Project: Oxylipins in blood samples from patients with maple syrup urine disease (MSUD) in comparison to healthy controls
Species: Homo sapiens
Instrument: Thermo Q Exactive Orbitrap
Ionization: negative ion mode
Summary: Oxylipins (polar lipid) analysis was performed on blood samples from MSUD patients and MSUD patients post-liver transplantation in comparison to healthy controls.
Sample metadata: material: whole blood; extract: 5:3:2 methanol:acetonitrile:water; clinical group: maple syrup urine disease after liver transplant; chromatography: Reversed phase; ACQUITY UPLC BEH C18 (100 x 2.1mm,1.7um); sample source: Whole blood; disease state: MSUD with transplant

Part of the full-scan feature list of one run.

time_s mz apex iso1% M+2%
64 257.101 5.1e5 - -
65 351.998 6.0e5 - -
65 377.136 6.8e5 22 -
67 263.104 7.6e5 15 -
68 129.054 8.9e7 7 1
68 150.066 1.7e6 - -
68 178.098 1.6e6 - -
68 164.082 1.0e6 - -
68 212.002 8.1e5 - -
68 166.098 7.3e5 - -
69 197.042 1.5e6 9 -
69 259.014 8.2e5 10 -
69 281.101 6.1e5 12 -
69 224.056 7.8e5 - -
69 249.005 4.3e5 - -
70 359.125 1.6e6 21 -
70 187.013 7.3e5 - -
70 129.058 5.1e5 - -
71 178.050 2.7e6 9 -
72 129.049 4.4e5 - -
73 286.934 2.4e6 4 -
76 140.070 7.3e5 - -
78 363.869 9.6e5 7 -
81 208.061 6.1e5 - -
81 113.071 9.7e5 - -
85 121.028 1.7e6 8 -
88 127.086 8.3e5 - -
88 153.102 4.7e5 - -
91 137.071 4.8e5 - -
92 106.040 6.2e6 - -
92 131.070 6.3e6 7 -
92 187.006 5.9e6 - -
93 155.082 1.2e6 - -
93 126.055 8.1e5 - -
93 194.093 5.6e5 - -
93 141.066 4.4e5 - -
94 188.010 4.7e5 - -
98 143.045 4.3e5 - -
100 158.977 1.0e6 - -
101 123.055 9.5e5 7 -
101 167.082 5.0e5 - -
101 153.066 4.5e5 - -
103 165.066 5.3e5 - -
105 106.040 8.4e6 - -
105 183.077 5.5e5 - -
107 120.055 1.2e6 - -
108 163.062 8.6e5 - -
108 145.051 7.9e5 7 -
108 107.035 7.6e5 - -
108 107.043 5.9e5 - -
109 146.960 6.2e5 - -
110 193.926 4.5e5 - -
111 255.087 1.5e6 13 -
111 204.066 6.4e5 - -
111 149.936 5.2e5 - -
112 117.927 1.2e6 - -
113 238.072 5.5e5 14 -
115 359.125 5.3e6 20 3
115 381.107 4.8e5 20 -
116 134.046 3.7e6 - -
116 116.927 1.0e7 - -
116 114.933 4.8e5 - -
117 130.086 3.4e6 7 -
117 116.070 6.1e5 - -
117 134.046 4.4e6 - -
118 254.067 6.9e5 12 -
119 516.202 4.6e5 26 -
119 411.130 4.5e5 21 -
121 164.926 5.8e5 - -
122 144.044 1.8e6 7 -
122 238.072 2.0e6 13 -
124 460.176 2.2e6 21 4
124 434.182 5.0e5 27 -
125 134.046 4.1e6 - -
125 432.181 2.4e6 21 -
125 187.097 1.4e6 9 -
125 306.077 6.2e5 12 -
126 474.192 8.0e5 24 -
128 224.062 7.9e5 22 -
131 313.120 3.0e6 18 2
131 383.154 1.1e6 22 5
132 134.046 4.0e6 - -
133 255.114 9.2e5 - -
133 389.136 7.6e5 20 -
134 158.975 2.2e6 - -
135 134.060 3.3e6 8 -
136 313.120 5.1e6 18 2
136 178.050 1.7e6 - -
136 171.102 5.2e5 10 -
138 145.086 2.6e6 8 -
138 134.046 3.8e6 - -
141 162.055 2.4e6 9 -
142 134.046 3.5e6 - -
142 201.113 7.1e5 12 -
144 134.046 3.4e6 - -
144 369.174 1.4e6 20 5
145 313.120 2.2e6 17 2
145 413.201 6.7e5 27 -
146 271.109 8.8e5 18 -
151 143.049 4.8e5 12 -
154 313.120 2.8e6 19 2
157 134.046 3.3e6 - -
158 208.061 3.3e6 12 -
158 164.071 3.1e6 9 -
158 367.159 2.0e7 22 4
159 192.066 5.7e5 12 -
160 313.120 3.0e6 18 2
161 215.128 5.9e5 13 -
162 134.046 3.0e6 - -
163 174.955 5.8e6 4 -
166 369.174 2.8e6 21 4
167 242.176 3.0e6 15 -
167 159.102 5.8e5 8 -
169 397.206 1.4e6 24 4
173 280.622 5.4e5 29 -
175 221.082 9.9e5 14 -
175 369.174 7.8e6 21 4
176 134.046 2.7e6 - -
176 267.114 7.6e5 17 -
176 158.975 2.2e6 - -
177 399.221 6.5e5 20 -
181 528.264 4.4e5 27 -
181 329.234 8.5e5 19 -
181 267.114 1.3e6 16 -
181 659.172 6.7e5 38 9
182 497.240 9.6e5 28 6
183 229.144 8.8e5 14 -
185 239.092 6.9e6 13 1
185 195.102 8.2e5 12 -
185 261.075 5.2e5 13 -
185 367.159 4.8e5 22 -
186 511.291 4.4e5 28 -
190 395.190 4.8e5 28 -
195 134.046 2.3e6 - -
195 381.156 5.3e5 21 -
198 369.174 5.3e5 23 5
203 239.060 1.4e7 - -
203 223.028 8.7e6 - -
203 240.058 1.7e6 10 7
203 241.057 1.4e6 3 3
203 224.027 1.2e6 7 6
203 225.025 9.1e5 - -
203 112.984 2.6e6 - -
203 158.975 2.3e6 13 10
203 189.007 1.3e6 - -
203 162.892 7.2e5 - -
203 159.893 5.1e5 - -
203 242.944 5.1e5 - -
203 160.892 5.0e5 - -
203 156.894 4.5e5 - -
204 255.631 6.8e5 30 -
205 495.297 6.0e5 31 6
205 512.269 5.4e5 32 -
206 243.160 8.2e5 15 -
206 158.975 2.1e6 - -
207 267.114 5.2e5 - -
207 449.150 5.1e5 20 -
209 134.046 2.2e6 - -
210 493.245 6.5e5 28 -
211 158.976 1.9e6 - -
212 227.129 5.9e5 14 -
212 267.114 5.5e5 16 -
217 447.135 1.7e6 21 3
218 239.129 4.5e5 14 -
220 158.975 2.1e6 - -
221 449.150 8.1e5 22 -
221 448.307 5.2e5 27 -
222 134.046 1.7e6 - -
223 143.107 6.2e5 9 -
223 459.203 1.7e6 27 5
224 293.176 1.4e6 18 2
224 227.129 9.9e6 13 1
224 295.116 5.4e5 15 -
225 158.975 2.1e6 - -
225 368.977 4.9e5 10 -
225 412.967 4.9e5 9 -
225 257.176 6.2e5 16 -
226 283.111 4.8e5 14 -
226 187.133 5.0e5 11 -
228 448.307 4.7e5 31 -
230 459.203 4.7e6 28 5
230 194.082 1.1e6 10 -
231 267.124 1.2e6 16 -
231 158.975 2.3e6 - -
232 387.287 5.6e5 23 -
233 421.156 5.5e5 21 31
233 431.184 7.2e6 23 4
234 311.223 1.4e6 20 2
236 158.975 2.3e6 - -
237 507.224 1.1e6 29 6
238 227.201 4.9e5 14 -
238 416.302 4.4e5 25 -
240 157.122 3.1e6 10 6
241 205.123 2.2e6 14 -
241 313.079 1.7e6 - -
241 273.111 1.1e6 14 -
241 158.975 2.2e6 - -
244 112.984 2.0e6 - -
244 115.919 1.1e6 - -
244 248.080 1.0e6 25 -
